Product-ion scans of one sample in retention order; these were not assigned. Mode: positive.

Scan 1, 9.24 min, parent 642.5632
(624.5580, 1.000)
(85.1038, 0.877)
(368.3176, 0.546)
(419.7408, 0.539)
(298.7947, 0.523)
(488.8012, 0.500)
(285.8088, 0.461)
(283.2670, 0.454)
(304.2627, 0.446)
(340.3227, 0.423)
(336.2933, 0.415)
(344.7857, 0.415)
(337.9212, 0.408)
(411.3604, 0.408)
(640.5381, 0.408)
(577.4985, 0.400)
(160.0818, 0.392)
(358.3041, 0.392)
(402.8211, 0.392)
(233.2304, 0.385)
(81.0327, 0.377)
(308.2914, 0.377)
(280.2638, 0.369)
(273.8807, 0.362)
(496.3325, 0.362)
(303.8224, 0.346)
(80.9504, 0.338)
(115.1132, 0.338)

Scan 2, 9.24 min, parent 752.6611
(752.6639, 1.000)
(750.7050, 0.698)
(750.6352, 0.582)
(384.2206, 0.558)
(245.0467, 0.542)
(351.7268, 0.535)
(286.1114, 0.520)
(120.0472, 0.496)
(682.5939, 0.481)
(97.1047, 0.473)
(99.0775, 0.473)
(101.0942, 0.473)
(312.3396, 0.465)
(448.7263, 0.465)
(269.2491, 0.457)
(284.2697, 0.442)
(283.2641, 0.434)
(614.4701, 0.434)
(155.1800, 0.426)
(606.4982, 0.426)
(255.2363, 0.419)
(365.9760, 0.419)
(189.1418, 0.411)
(256.2345, 0.411)
(268.0039, 0.411)
(441.7630, 0.403)
(687.2191, 0.403)
(362.9286, 0.395)

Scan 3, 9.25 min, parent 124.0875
(124.0867, 1.000)
(83.0621, 0.022)

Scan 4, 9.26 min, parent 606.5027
(606.5055, 1.000)
(446.7111, 0.189)
(527.3206, 0.152)
(123.1159, 0.130)
(284.8057, 0.130)
(425.2773, 0.122)
(342.7730, 0.118)
(210.9150, 0.112)
(200.9510, 0.110)
(173.1556, 0.108)
(265.1539, 0.106)
(285.8120, 0.106)
(472.7779, 0.098)
(604.5472, 0.098)
(437.3573, 0.096)
(468.7106, 0.096)
(586.4324, 0.096)
(151.0083, 0.091)
(227.2367, 0.091)
(305.9362, 0.085)
(328.8107, 0.085)
(442.2977, 0.085)
(241.1350, 0.083)
(295.1154, 0.083)
(368.2345, 0.083)
(591.5852, 0.083)
(290.8484, 0.079)
(429.3621, 0.079)

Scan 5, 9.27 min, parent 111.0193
(100.0151, 1.000)
(88.0036, 0.953)
(111.0208, 0.797)
(97.0047, 0.781)
(109.0232, 0.765)
(92.9480, 0.734)
(97.9527, 0.625)
(108.8821, 0.406)
(106.0178, 0.250)

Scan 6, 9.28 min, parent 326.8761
(90.9767, 1.000)
(174.8579, 0.583)
(241.8868, 0.565)
(263.8864, 0.537)
(91.9865, 0.500)
(228.8909, 0.491)
(303.9261, 0.491)
(126.9637, 0.481)
(158.9875, 0.472)
(310.3155, 0.454)
(233.8986, 0.444)
(245.8843, 0.444)
(270.8425, 0.444)
(279.9028, 0.435)
(158.9635, 0.426)
(190.9009, 0.417)
(160.9633, 0.398)
(325.2731, 0.389)
(92.9768, 0.380)
(251.9406, 0.380)
(311.8758, 0.380)
(151.9405, 0.361)
(243.8809, 0.315)
(300.8495, 0.296)
(230.8832, 0.287)
(253.8976, 0.287)
(155.9610, 0.241)
(165.0342, 0.056)

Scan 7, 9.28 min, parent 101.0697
(101.0701, 1.000)
(100.7645, 0.261)
(100.6967, 0.102)
(101.3521, 0.089)

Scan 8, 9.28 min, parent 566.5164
(230.8712, 1.000)
(296.8938, 0.970)
(564.3974, 0.924)
(526.8504, 0.909)
(196.1804, 0.894)
(566.5151, 0.879)
(164.9168, 0.803)
(473.7206, 0.773)
(564.4679, 0.743)
(523.4200, 0.727)
(320.8354, 0.712)
(208.9190, 0.697)
(346.7853, 0.697)
(398.0075, 0.697)
(171.1397, 0.682)
(519.6339, 0.682)
(563.5146, 0.682)
(411.2956, 0.667)
(147.1177, 0.621)
(280.2669, 0.606)
(347.7873, 0.606)
(562.8211, 0.606)
(564.6383, 0.606)
(216.9248, 0.591)
(349.7830, 0.591)
(387.8018, 0.591)
(416.8699, 0.591)
(563.8120, 0.591)

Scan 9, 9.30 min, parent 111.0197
(86.0343, 1.000)
(106.0139, 0.809)
(111.0177, 0.745)
(97.0088, 0.724)
(109.0171, 0.627)
(100.0118, 0.606)
(89.0006, 0.458)

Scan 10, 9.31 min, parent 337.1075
(337.1070, 1.000)
(308.9238, 0.506)
(270.8888, 0.340)
(204.0603, 0.333)
(145.9244, 0.282)
(209.9147, 0.269)
(291.2524, 0.269)
(168.0335, 0.263)
(319.1791, 0.244)

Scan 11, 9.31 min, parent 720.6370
(283.2656, 1.000)
(255.2298, 0.487)
(284.2639, 0.412)
(269.2437, 0.323)
(327.7631, 0.307)
(164.9196, 0.286)
(91.0756, 0.277)
(166.9169, 0.277)
(256.2334, 0.277)
(316.9168, 0.269)
(158.9346, 0.248)
(716.8570, 0.244)
(137.1347, 0.235)
(447.2918, 0.235)
(577.5181, 0.235)
(283.1836, 0.231)
(423.8156, 0.231)
(578.4835, 0.231)
(199.1461, 0.227)
(244.7638, 0.223)
(506.6611, 0.223)
(670.4487, 0.223)
(641.6661, 0.219)
(717.5385, 0.219)
(627.3847, 0.214)
(233.0697, 0.210)
(494.9123, 0.210)
(708.4561, 0.210)

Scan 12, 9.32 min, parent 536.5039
(280.2650, 1.000)
(518.4957, 0.960)
(536.4966, 0.783)
(446.7032, 0.381)
(158.9646, 0.319)
(298.2725, 0.319)
(133.0863, 0.296)
(83.0458, 0.288)
(197.1843, 0.283)
(290.2794, 0.274)
(101.0682, 0.265)
(516.4761, 0.261)
(330.8328, 0.257)
(417.4632, 0.257)
(422.7888, 0.257)
(263.2525, 0.252)
(262.2617, 0.248)
(534.3839, 0.248)
(257.1837, 0.243)
(519.4886, 0.239)
(354.0759, 0.234)
(408.7801, 0.234)
(271.2224, 0.230)
(221.1382, 0.226)
(509.0262, 0.226)
(284.8186, 0.221)
(294.2761, 0.221)
(446.7325, 0.221)

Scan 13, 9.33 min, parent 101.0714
(101.0712, 1.000)

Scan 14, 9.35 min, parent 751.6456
(283.2625, 1.000)
(255.2289, 0.805)
(751.6393, 0.453)
(284.2665, 0.375)
(269.2491, 0.332)
(631.4483, 0.281)
(387.2383, 0.242)
(371.3308, 0.234)
(242.8977, 0.219)
(369.2307, 0.215)
(248.8640, 0.211)
(416.8902, 0.207)
(749.5088, 0.207)
(444.7216, 0.203)
(285.8086, 0.199)
(343.1227, 0.199)
(479.3229, 0.199)
(613.4943, 0.199)
(127.1475, 0.195)
(256.2788, 0.195)
(708.9946, 0.195)
(649.5903, 0.191)
(711.9567, 0.191)
(272.1822, 0.188)
(388.8517, 0.184)
(284.1039, 0.180)
(282.7618, 0.176)
(285.2812, 0.176)

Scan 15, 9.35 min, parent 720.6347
(283.2661, 1.000)
(720.6392, 0.796)
(269.2483, 0.390)
(284.2647, 0.351)
(161.1121, 0.320)
(525.3776, 0.303)
(255.2302, 0.286)
(175.1349, 0.264)
(256.2343, 0.264)
(426.7297, 0.260)
(227.2007, 0.234)
(109.0647, 0.221)
(399.6590, 0.216)
(184.8898, 0.212)
(665.7921, 0.212)
(361.0107, 0.208)
(284.2882, 0.203)
(379.7328, 0.199)
(563.3777, 0.199)
(218.9174, 0.195)
(252.8786, 0.195)
(216.9219, 0.190)
(227.2427, 0.190)
(346.7779, 0.190)
(377.2382, 0.190)
(433.2304, 0.190)
(222.1501, 0.186)
(254.8995, 0.186)

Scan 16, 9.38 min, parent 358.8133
(163.0787, 1.000)
(190.9071, 0.917)
(190.9004, 0.692)
(208.9075, 0.633)
(242.8575, 0.450)
(184.8871, 0.408)
(184.9817, 0.408)
(247.1266, 0.408)
(162.9036, 0.325)
(331.1580, 0.325)
(313.2007, 0.317)
(155.0041, 0.308)
(357.2585, 0.275)
(357.1909, 0.242)
(296.9007, 0.225)
(310.8375, 0.183)
(259.7499, 0.050)

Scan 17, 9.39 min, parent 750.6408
(750.6434, 1.000)
(283.2656, 0.591)
(284.2630, 0.507)
(269.2469, 0.451)
(101.0621, 0.354)
(635.9722, 0.340)
(280.8928, 0.330)
(414.7943, 0.316)
(747.0045, 0.307)
(216.9218, 0.293)
(255.2287, 0.293)
(97.1007, 0.274)
(419.8014, 0.274)
(430.1449, 0.274)
(710.3661, 0.274)
(260.9623, 0.256)
(528.3708, 0.246)
(558.7159, 0.246)
(703.7533, 0.246)
(447.2951, 0.242)
(141.1602, 0.237)
(164.9269, 0.237)
(693.9731, 0.237)
(748.8430, 0.237)
(306.8878, 0.228)
(739.9362, 0.228)
(747.5364, 0.223)
(227.9594, 0.219)

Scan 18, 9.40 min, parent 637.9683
(637.9719, 1.000)
(173.1565, 0.516)
(627.4686, 0.436)
(127.9805, 0.365)
(406.3354, 0.333)
(508.6936, 0.320)
(446.8034, 0.284)
(563.3870, 0.284)
(636.0123, 0.284)
(500.7218, 0.271)
(115.1100, 0.267)
(270.2212, 0.262)
(272.1920, 0.262)
(431.7874, 0.262)
(480.3941, 0.253)
(214.1551, 0.249)
(226.9522, 0.240)
(90.9768, 0.236)
(402.8127, 0.236)
(556.4955, 0.236)
(619.3923, 0.231)
(243.1761, 0.227)
(339.1498, 0.227)
(629.9405, 0.227)
(631.4482, 0.227)
(224.0296, 0.222)
(117.0880, 0.218)
(333.1941, 0.218)

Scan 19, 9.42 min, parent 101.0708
(101.0727, 1.000)

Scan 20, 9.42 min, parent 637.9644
(173.1546, 1.000)
(115.1108, 0.915)
(233.1728, 0.851)
(301.2189, 0.773)
(214.1507, 0.567)
(635.4283, 0.525)
(243.1832, 0.511)
(309.2277, 0.475)
(436.6887, 0.468)
(185.1361, 0.454)
(634.4508, 0.447)
(233.2183, 0.440)
(252.1807, 0.426)
(298.8692, 0.426)
(335.2152, 0.418)
(487.3170, 0.418)
(350.2669, 0.411)
(154.8781, 0.404)
(295.1054, 0.404)
(379.2298, 0.404)
(635.9862, 0.397)
(619.5565, 0.390)
(627.0010, 0.390)
(284.8143, 0.383)
(601.4207, 0.383)
(101.0922, 0.376)
(345.3509, 0.376)
(117.0882, 0.369)

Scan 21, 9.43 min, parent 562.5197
(562.5189, 1.000)
(280.2677, 0.969)
(226.9535, 0.745)
(158.9619, 0.632)
(278.9874, 0.623)
(304.1934, 0.581)
(383.8000, 0.581)
(325.3103, 0.572)
(244.8539, 0.561)
(262.2585, 0.521)
(298.2767, 0.521)
(307.2627, 0.510)
(228.8761, 0.459)
(451.0413, 0.459)
(324.2845, 0.449)
(374.8948, 0.449)
(210.8893, 0.428)
(528.8926, 0.388)
(165.1238, 0.377)
(232.9755, 0.377)
(505.0869, 0.377)
(535.3034, 0.377)
(544.5079, 0.377)
(282.2776, 0.367)
(358.3042, 0.367)
(326.8746, 0.347)
(354.8469, 0.347)
(394.8849, 0.337)

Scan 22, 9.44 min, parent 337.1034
(337.1078, 1.000)
(275.9014, 0.458)
(331.1621, 0.437)
(208.9341, 0.423)
(82.9481, 0.416)
(208.9257, 0.366)
(335.1898, 0.359)
(200.8611, 0.324)
(210.9644, 0.324)
(308.9028, 0.324)
(242.8393, 0.253)
(267.0936, 0.085)

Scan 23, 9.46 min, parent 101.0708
(101.0693, 1.000)
(100.9342, 0.917)
(101.0042, 0.625)

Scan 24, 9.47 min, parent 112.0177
(107.0190, 1.000)
(106.0198, 0.895)

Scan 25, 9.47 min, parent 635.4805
(158.9619, 1.000)
(353.0513, 0.593)
(298.7877, 0.568)
(633.4081, 0.559)
(117.0891, 0.551)
(273.2032, 0.551)
(216.9293, 0.542)
(514.8324, 0.517)
(297.8640, 0.508)
(147.0116, 0.475)
(329.8894, 0.475)
(633.1030, 0.475)
(308.8988, 0.466)
(393.2586, 0.466)
(116.1135, 0.449)
(338.1658, 0.449)
(350.2070, 0.432)
(619.4371, 0.432)
(115.1088, 0.415)
(296.8733, 0.415)
(396.8107, 0.407)
(513.3405, 0.407)
(467.9448, 0.398)
(185.8967, 0.390)
(283.2601, 0.390)
(632.4429, 0.381)
(257.2504, 0.365)
(262.1938, 0.365)

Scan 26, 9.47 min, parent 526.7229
(208.9170, 1.000)
(190.9032, 0.798)
(100.0454, 0.596)
(507.7840, 0.569)
(138.0859, 0.560)
(226.9476, 0.542)
(192.9170, 0.514)
(147.0405, 0.504)
(382.3289, 0.495)
(188.9011, 0.486)
(307.8864, 0.486)
(338.8352, 0.486)
(185.8913, 0.477)
(193.0825, 0.468)
(381.3305, 0.440)
(507.3765, 0.440)
(268.2641, 0.422)
(344.7633, 0.413)
(263.2346, 0.404)
(268.8147, 0.404)
(158.9569, 0.395)
(253.2170, 0.395)
(184.8884, 0.367)
(444.7133, 0.367)
(446.7097, 0.367)
(186.8928, 0.358)
(315.1987, 0.349)
(375.2986, 0.349)

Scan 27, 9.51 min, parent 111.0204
(106.0138, 1.000)

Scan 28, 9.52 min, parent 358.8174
(163.0770, 1.000)
(271.1177, 0.489)
(280.8532, 0.450)
(164.0297, 0.412)
(228.1339, 0.412)
(242.8701, 0.405)
(292.9170, 0.397)
(313.1975, 0.397)
(216.9163, 0.382)
(357.2305, 0.344)
(190.9036, 0.328)
(185.8861, 0.321)
(180.8709, 0.305)
(184.8900, 0.305)
(310.8308, 0.290)
(298.8567, 0.244)
(312.8353, 0.229)
(313.8347, 0.221)
(341.3210, 0.176)
(314.8850, 0.115)

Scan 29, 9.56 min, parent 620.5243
(620.5231, 1.000)
(618.4298, 0.242)
(216.9234, 0.186)
(348.7957, 0.182)
(199.1884, 0.165)
(242.8520, 0.157)
(282.8328, 0.153)
(103.0224, 0.150)
(175.1318, 0.145)
(220.8430, 0.143)
(186.1467, 0.140)
(411.3773, 0.140)
(288.1938, 0.138)
(327.3317, 0.138)
(393.3070, 0.133)
(617.4632, 0.133)
(395.3558, 0.123)
(462.6801, 0.123)
(158.9623, 0.121)
(400.1690, 0.121)
(286.8994, 0.119)
(617.4266, 0.119)
(505.7626, 0.116)
(218.9181, 0.111)
(227.1265, 0.111)
(302.8284, 0.111)
(347.0270, 0.111)
(395.3835, 0.111)

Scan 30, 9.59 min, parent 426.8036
(184.8890, 1.000)
(190.0179, 0.406)
(414.2488, 0.406)
(409.3956, 0.387)
(127.1433, 0.363)
(158.9672, 0.356)
(188.9179, 0.350)
(90.9733, 0.312)
(243.2888, 0.312)
(185.8916, 0.294)
(202.8948, 0.281)
(263.8514, 0.281)
(310.8381, 0.269)
(359.8943, 0.262)
(249.9759, 0.250)
(343.9082, 0.244)
(258.9980, 0.238)
(282.7958, 0.231)
(162.1335, 0.219)
(368.1932, 0.213)
(407.7762, 0.213)
(258.8956, 0.162)
(382.7767, 0.075)

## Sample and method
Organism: Homo sapiens
Mass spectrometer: maXis
Treatment: personal products before study
Time: week 0.5
Material: skin swab, Foot
Method: C18 positive ESI, maXis Q-TOF
Clinical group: healthy
Data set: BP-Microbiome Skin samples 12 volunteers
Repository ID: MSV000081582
